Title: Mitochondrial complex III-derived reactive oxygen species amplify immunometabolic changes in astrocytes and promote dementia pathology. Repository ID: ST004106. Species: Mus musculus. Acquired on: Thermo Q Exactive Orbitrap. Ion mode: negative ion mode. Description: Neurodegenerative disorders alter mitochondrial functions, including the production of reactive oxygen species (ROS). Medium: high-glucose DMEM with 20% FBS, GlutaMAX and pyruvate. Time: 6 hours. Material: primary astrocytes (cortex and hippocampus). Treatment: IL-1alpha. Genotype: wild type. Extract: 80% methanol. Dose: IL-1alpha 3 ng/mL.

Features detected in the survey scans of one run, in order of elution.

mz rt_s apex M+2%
482.079 503 2.4e4 -
481.083 505 2.7e4 -
480.081 506 4.9e4 -
562.084 506 3.0e4 -
211.082 507 1.2e5 -
187.037 507 4.3e4 -
133.052 507 2.9e4 -
181.062 507 2.8e4 -
292.041 508 3.1e4 -
292.029 510 7.8e4 -
412.058 510 7.5e4 41
150.017 510 5.8e4 -
280.103 510 2.8e4 -
355.024 510 2.6e4 -
213.013 511 3.2e5 -
352.049 511 1.2e5 18
201.016 511 1.0e5 -
279.059 511 5.7e4 -
273.021 511 5.0e4 -
185.993 511 5.0e4 -
210.025 511 4.6e4 -
352.037 511 3.5e4 -
120.056 511 2.9e4 -
176.056 511 2.4e4 -
214.057 511 2.4e4 -
204.026 512 1.4e5 -
286.003 512 1.4e5 -
346.011 512 1.1e5 23
205.000 512 5.4e4 -
368.005 512 5.1e4 -
359.014 512 2.6e4 -
101.981 512 2.6e4 -
214.021 513 2.1e5 -
380.004 513 7.0e4 -
381.003 513 5.7e4 -
517.725 513 4.7e4 -
128.040 513 4.3e4 -
206.974 513 3.5e4 -
434.053 513 3.4e4 -
494.062 513 2.4e4 -
